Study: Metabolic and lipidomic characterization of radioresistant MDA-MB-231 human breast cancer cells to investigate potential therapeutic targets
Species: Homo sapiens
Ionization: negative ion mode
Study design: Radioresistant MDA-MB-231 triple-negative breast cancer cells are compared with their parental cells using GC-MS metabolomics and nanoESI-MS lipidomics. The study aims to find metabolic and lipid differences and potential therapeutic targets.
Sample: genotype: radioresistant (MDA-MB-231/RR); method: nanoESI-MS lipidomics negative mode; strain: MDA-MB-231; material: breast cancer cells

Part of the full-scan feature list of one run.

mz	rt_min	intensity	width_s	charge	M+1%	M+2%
1040.4	0.44	3.1e3	3	-	-	-
641.0	0.44	3.0e3	5	-	-	-
635.1	0.44	2.9e3	4	-	-	-
588.2	0.44	5.3e3	2	-	-	-
1067.1	0.44	4.4e3	15	-	-	-
556.6	0.44	4.2e3	8	-	-	-
631.5	0.44	3.4e3	6	-	-	-
836.3	0.44	3.4e3	7	-	-	-
642.1	0.44	3.1e3	7	-	-	-
832.6	0.44	2.9e3	6	-	-	-
567.7	0.44	3.5e3	2	-	-	-
792.4	0.44	3.4e3	6	-	-	-
791.4	0.44	3.1e3	5	-	-	-
721.5	0.45	3.6e3	3	-	-	-
1041.8	0.45	3.0e3	7	1	101	-
609.0	0.45	6.5e3	1	-	-	-
539.1	0.45	5.3e3	1	-	-	-
863.7	0.45	4.7e3	6	1	71	-
625.1	0.45	3.2e3	9	-	-	-
1061.8	0.45	3.1e3	9	-	-	-
553.1	0.45	2.8e3	5	-	-	-
575.8	0.45	4.3e3	3	-	-	-
775.5	0.45	3.6e3	4	-	-	-
831.7	0.45	3.5e3	17	-	-	-
540.4	0.45	3.5e3	2	-	-	-
1068.1	0.45	3.3e3	1	-	-	-
636.3	0.45	3.1e3	1	-	-	-
1014.7	0.45	3.1e3	3	-	-	-
746.7	0.45	2.9e3	4	-	-	-
776.6	0.45	2.9e3	8	-	-	-
666.2	0.45	5.9e3	3	-	-	-
744.7	0.45	4.2e3	3	-	-	-
745.5	0.45	3.6e3	3	-	-	-
888.6	0.45	3.2e3	5	-	-	-
588.0	0.45	5.3e3	10	-	-	-
784.2	0.45	5.2e3	15	-	-	-
576.4	0.45	3.4e3	6	-	-	-
747.7	0.46	6.7e3	1	-	-	-
612.1	0.46	6.6e3	5	-	-	-
560.6	0.46	5.8e3	3	-	-	-
